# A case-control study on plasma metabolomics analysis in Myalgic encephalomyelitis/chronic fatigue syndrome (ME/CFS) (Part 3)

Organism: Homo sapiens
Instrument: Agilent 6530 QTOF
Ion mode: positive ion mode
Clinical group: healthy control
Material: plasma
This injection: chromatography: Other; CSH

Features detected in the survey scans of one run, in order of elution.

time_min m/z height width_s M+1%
6.73 730.574 4.8e3 6 40
6.73 1317.488 3.9e3 11 67
6.73 302.146 3.6e3 8 -
6.73 758.577 2.7e3 4 -
6.73 242.228 2.6e3 5 -
6.73 760.596 2.6e3 5 -
6.74 786.614 3.2e3 9 -
6.74 953.581 3.1e3 7 -
6.74 606.970 2.6e3 23 -
6.74 1009.546 2.5e3 6 62
6.74 554.454 2.4e3 3 -
6.75 547.926 6.5e3 60 -
6.75 605.569 6.1e3 8 25
6.75 634.601 5.2e3 7 -
6.75 919.642 4.6e3 7 62
6.75 350.253 3.5e3 5 -
6.75 1626.355 3.4e3 4 108
6.76 893.625 8.1e3 11 76
6.76 476.415 5.1e3 5 -
6.76 551.628 3.3e3 25 -
6.76 350.259 3.1e3 7 -
6.77 122.055 1.1e4 7 -
6.77 419.349 4.5e3 5 -
6.77 801.660 3.6e3 6 -
6.77 1600.342 6.1e3 4 98
6.77 531.475 4.9e3 7 -
6.77 153.138 4.6e3 8 -
6.77 569.433 2.8e3 4 -
6.77 1574.323 2.3e3 3 104
6.77 1628.368 2.3e3 3 -
6.78 553.456 6.0e3 5 43
6.78 550.617 5.4e3 4 -
6.78 791.656 4.8e3 5 -
6.78 852.654 3.4e3 4 -
6.78 533.907 2.7e3 20 -
6.79 165.115 3.4e3 9 -
6.79 532.477 3.3e3 4 -
6.80 817.664 5.3e3 8 -
6.80 867.609 4.8e3 6 79
6.80 480.394 4.1e3 12 -
6.80 760.583 2.7e3 4 -
6.80 845.713 2.3e3 5 -
6.81 303.306 4.2e3 22 -
6.81 178.121 3.8e3 15 -
6.81 385.331 3.4e3 5 -
6.81 1289.477 3.1e3 6 65
6.81 758.575 2.7e3 6 -
6.82 255.236 4.7e3 2 -
6.82 577.523 4.3e3 7 -
6.82 151.096 3.6e3 3 -
6.82 206.089 3.6e3 34 -
6.82 801.666 2.6e3 5 -
6.82 839.694 4.2e3 8 -
6.82 852.669 3.6e3 5 -
6.82 254.243 3.5e3 3 -
6.82 925.572 2.9e3 7 70
6.82 778.589 2.5e3 29 -
6.83 200.075 3.7e3 22 -
6.83 159.029 3.0e3 3 -
6.83 302.144 2.7e3 5 -
6.83 822.647 2.6e3 8 -
6.84 912.529 4.1e3 3 51
6.84 206.094 2.5e3 7 -
6.85 153.135 4.2e3 5 -
6.86 228.105 4.8e3 8 -
6.86 912.539 3.7e3 7 59
6.86 256.820 3.2e3 8 -
6.86 252.226 3.2e3 33 -
6.86 657.618 2.7e3 5 -
6.86 756.604 2.3e3 3 -
6.87 758.220 5.9e3 5 75
6.87 338.093 3.7e3 4 -
6.87 642.597 2.8e3 6 -
6.87 840.697 3.0e3 7 -
6.88 670.630 9.2e3 5 49
6.88 242.120 3.9e3 4 -
6.88 920.644 3.0e3 5 -
6.88 219.206 2.9e3 32 -
6.88 998.501 2.7e3 6 -
6.89 938.549 7.0e3 7 69
6.89 656.615 6.8e3 5 -
6.89 586.541 4.5e3 5 -
6.89 435.318 3.4e3 4 -
6.89 666.676 2.5e3 4 -
6.90 878.659 3.6e3 8 -
6.90 669.620 3.0e3 7 -
6.90 628.586 3.0e3 4 -
6.91 205.187 3.3e3 11 -
6.91 352.250 2.7e3 5 -
6.91 826.672 2.4e3 2 -
6.92 654.602 6.1e3 5 -
6.92 617.511 5.2e3 4 49
6.92 941.550 2.9e3 10 -
6.92 698.646 2.7e3 5 -
6.92 136.066 2.7e3 11 -
6.92 134.102 2.4e3 5 -
6.92 165.112 3.4e3 27 -
6.92 254.240 3.3e3 5 -
6.92 578.526 2.7e3 4 -
6.93 668.617 6.1e3 7 -
